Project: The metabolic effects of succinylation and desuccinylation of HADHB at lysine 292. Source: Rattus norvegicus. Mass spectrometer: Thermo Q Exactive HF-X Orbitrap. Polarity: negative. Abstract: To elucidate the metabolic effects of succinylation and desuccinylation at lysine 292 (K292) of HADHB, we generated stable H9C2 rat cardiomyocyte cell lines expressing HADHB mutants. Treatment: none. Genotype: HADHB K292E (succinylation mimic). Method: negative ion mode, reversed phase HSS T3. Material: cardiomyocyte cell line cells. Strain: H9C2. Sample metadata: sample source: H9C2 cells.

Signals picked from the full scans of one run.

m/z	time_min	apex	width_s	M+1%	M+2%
129.0295	0.33	4.9e5	14	-	-
90.0185	0.34	6.9e5	5	-	-
86.0237	0.44	1.5e6	22	-	-
90.0186	0.44	7.7e5	6	-	-
88.0393	0.46	4.6e6	21	5	-
201.0243	0.58	3.5e6	4	17	-
186.8643	0.58	6.2e5	3	-	-
233.9775	0.59	1.7e6	5	-	-
314.9790	0.60	4.1e6	4	-	-
157.0110	0.60	1.3e6	4	-	-
178.9625	0.60	9.9e5	2	-	-
171.0268	0.61	3.7e6	5	-	-
362.9804	0.61	3.5e6	6	-	-
396.9820	0.61	3.3e6	4	-	-
444.9836	0.61	2.9e6	3	-	-
608.9934	0.61	2.6e6	3	-	-
526.9881	0.61	2.1e6	3	-	-
690.9953	0.61	1.8e6	3	-	-
143.9901	0.61	1.5e6	4	-	-
198.9745	0.61	1.5e6	4	-	-
154.9950	0.61	9.8e5	4	-	-
194.9876	0.61	5.2e5	3	-	-
158.9379	0.64	1.8e6	4	-	-
473.1093	0.64	7.6e5	4	-	-
320.9961	0.65	6.2e6	4	-	-
838.0469	0.65	5.7e6	3	-	-
813.0192	0.65	4.4e6	2	-	-
895.0193	0.65	3.3e6	3	-	-
79.4484	0.65	2.9e6	3	-	-
373.0091	0.65	2.8e6	4	-	-
291.0075	0.65	2.7e6	4	-	-
96.7553	0.65	2.2e6	4	-	-
76.2548	0.65	2.2e6	4	-	-
455.0132	0.65	2.0e6	3	-	-
209.0030	0.65	1.9e6	4	-	-
76.2573	0.65	1.7e6	4	-	-
238.9938	0.65	1.6e6	4	-	-
96.7589	0.65	1.6e6	3	-	-
88.5601	0.65	1.5e6	3	-	-
131.0814	0.65	1.3e6	5	-	-
227.1009	0.66	2.7e6	3	-	-
127.9954	0.66	1.9e6	4	-	-
82.0024	0.66	1.0e6	4	-	-
404.9986	0.68	3.6e6	2	-	-
145.0973	0.68	2.7e6	4	-	-
154.0614	0.70	2.0e6	13	-	-
530.7024	0.71	6.0e6	2	-	-
408.7399	0.71	5.9e6	15	-	-
296.8219	0.71	5.7e6	2	-	-
450.7585	0.71	5.0e6	3	-	-
427.7064	0.73	5.8e6	13	-	-
456.6862	0.73	2.8e6	13	-	-
425.7098	0.73	2.2e6	7	-	-
340.7693	0.73	1.5e6	12	-	-
399.7264	0.74	3.8e6	6	-	-
112.8951	0.74	2.8e6	14	-	-
719.4993	0.74	2.8e6	12	-	-
429.7023	0.74	2.1e6	4	-	-
521.6329	0.74	1.8e6	13	-	-
288.7689	0.75	6.6e6	5	-	-
618.5495	0.75	6.6e6	6	49	100
810.3982	0.75	6.4e6	4	-	-
340.7357	0.75	6.3e6	4	-	-
812.3964	0.75	6.0e6	4	-	-
808.3963	0.75	5.8e6	4	-	-
516.6047	0.75	5.7e6	5	-	-
462.6431	0.75	5.4e6	7	-	-
516.6428	0.75	5.2e6	3	-	-
515.6455	0.75	4.7e6	16	-	-
346.7285	0.75	4.4e6	5	-	-
580.5578	0.75	4.1e6	5	-	-
390.7090	0.75	3.8e6	13	-	-
493.6516	0.75	3.5e6	7	-	-
800.4109	0.75	3.5e6	4	-	-
546.6244	0.75	3.4e6	11	-	-
636.5207	0.75	3.2e6	3	-	-
410.9656	0.75	3.1e6	4	-	-
511.6180	0.75	3.1e6	7	-	-
510.6194	0.75	3.0e6	4	-	-
776.4578	0.75	3.0e6	3	-	-
396.7313	0.75	2.9e6	13	-	-
473.6511	0.75	2.9e6	5	-	-
647.5313	0.75	2.9e6	5	-	-
642.5804	0.75	2.8e6	4	-	-
661.5433	0.75	2.7e6	12	-	-
522.5999	0.75	2.5e6	4	-	-
450.6644	0.75	2.5e6	5	-	-
634.5170	0.75	2.4e6	4	-	-
551.6112	0.75	2.4e6	13	-	-
464.6409	0.75	2.2e6	8	-	-
474.6542	0.75	2.1e6	6	-	-
520.6432	0.75	2.0e6	4	-	-
170.8542	0.75	2.0e6	4	-	-
435.6935	0.75	1.5e6	3	-	-
402.6900	0.76	6.4e6	7	-	-
556.5953	0.76	6.2e6	4	-	-
484.6670	0.76	6.1e6	13	-	-
514.6491	0.76	5.5e6	12	-	-
168.8569	0.76	5.3e6	9	-	-
228.8123	0.76	5.2e6	5	-	-
166.8596	0.76	5.1e6	7	-	-
566.5825	0.76	5.0e6	4	-	-
798.4092	0.76	4.5e6	4	-	-
542.6290	0.76	4.4e6	9	-	-
718.5070	0.76	4.3e6	4	-	-
543.6253	0.76	4.2e6	5	-	-
616.5475	0.76	4.2e6	4	-	-
404.7333	0.76	3.6e6	7	-	-
404.6840	0.76	3.5e6	6	-	-
589.5692	0.76	3.4e6	6	-	-
790.4287	0.76	3.3e6	5	-	-
412.9629	0.76	2.9e6	4	-	-
406.7343	0.76	2.8e6	5	-	-
367.7522	0.76	2.8e6	9	-	-
611.5660	0.76	2.8e6	6	-	-
346.7739	0.76	2.8e6	13	-	-
286.8190	0.76	2.6e6	7	-	-
457.6836	0.76	2.6e6	13	-	-
778.4592	0.76	2.5e6	6	-	-
470.9220	0.76	2.5e6	5	-	-
355.0037	0.76	2.4e6	5	-	-
456.6542	0.76	2.1e6	12	-	-
562.6357	0.76	2.0e6	11	-	-
748.4823	0.76	1.8e6	4	-	-
468.9264	0.76	1.8e6	7	-	-
568.5780	0.76	1.7e6	4	-	-
464.6893	0.76	1.7e6	8	-	-
348.7709	0.76	1.7e6	9	-	-
156.8770	0.77	6.6e6	10	-	-
485.6656	0.77	6.4e6	13	-	-
506.6725	0.77	5.9e6	13	-	-
446.7162	0.77	5.7e6	13	-	-
216.0361	0.77	5.6e6	5	-	-
398.7284	0.77	5.4e6	8	-	-
332.7499	0.77	5.4e6	6	-	-
420.1083	0.77	4.6e6	3	-	-
369.7482	0.77	4.5e6	4	-	-
448.7141	0.77	4.2e6	13	-	-
353.0087	0.77	4.2e6	7	-	-
622.5410	0.77	3.4e6	6	-	-
147.0484	0.77	3.3e6	4	-	-
494.6522	0.77	3.3e6	4	-	-
588.6176	0.77	3.2e6	12	-	-
720.4949	0.77	3.0e6	10	-	-
370.7493	0.77	2.9e6	13	-	-
455.6872	0.77	2.7e6	7	-	-
632.5655	0.77	2.6e6	7	-	-
188.0201	0.77	2.0e6	4	-	-
357.8377	0.77	2.0e6	9	-	-
299.8795	0.77	1.8e6	13	-	-
92.9198	0.79	6.4e6	6	-	-
504.6769	0.79	5.8e6	13	-	-
199.0368	0.79	5.3e6	3	-	-
678.5025	0.79	4.5e6	9	-	-
472.6947	0.79	3.5e6	15	-	-
130.0612	0.79	3.1e6	3	-	-
508.6248	0.79	3.0e6	11	-	-
517.6400	0.79	2.8e6	12	-	-
139.9831	0.79	2.8e6	5	-	-
492.6541	0.79	2.5e6	5	-	-
344.7779	0.79	2.4e6	12	-	-
483.6705	0.79	2.2e6	14	-	-
566.6254	0.79	1.9e6	13	-	-
239.9244	0.79	1.9e6	8	-	-
401.8585	0.79	1.5e6	10	-	-
386.0156	0.80	5.0e6	4	-	-
304.0628	0.80	4.4e6	3	-	-
187.9898	0.80	3.9e6	4	-	-
283.9448	0.80	3.2e6	6	-	-
633.5572	0.80	2.4e6	12	-	-
469.6969	0.80	2.4e6	13	-	-
512.6507	0.80	2.1e6	13	-	-
92.9378	0.80	2.0e6	3	-	-
472.7443	0.80	1.9e6	8	-	-
174.0292	0.80	1.8e6	4	-	-
208.8332	0.80	1.8e6	9	-	-
203.0197	0.80	1.7e6	8	-	-
227.9822	0.80	1.6e6	5	-	-
611.1441	0.80	1.6e6	3	-	-
341.9030	0.80	1.4e6	16	-	-
297.8827	0.80	1.4e6	15	-	-
816.4619	0.81	3.1e6	6	-	-
366.7775	0.81	2.7e6	12	-	-
580.6432	0.81	2.6e6	13	-	-
428.7315	0.81	2.5e6	7	-	-
310.8167	0.81	2.3e6	13	-	-
238.8625	0.81	2.0e6	9	-	-
381.7361	0.81	1.7e6	11	-	-
517.7791	0.81	1.6e6	4	-	-
582.6410	0.82	6.5e6	13	-	-
410.7625	0.82	6.3e6	11	-	-
464.7217	0.82	5.7e6	13	-	-
296.8383	0.82	5.4e6	11	-	-
306.8221	0.82	3.2e6	10	-	-
238.9282	0.82	2.4e6	10	-	-
424.7368	0.82	2.3e6	9	-	-
454.8539	0.82	2.3e6	4	-	-
676.5153	0.82	2.3e6	6	-	-
439.7213	0.82	2.2e6	6	-	-
596.6166	0.82	1.9e6	4	-	-
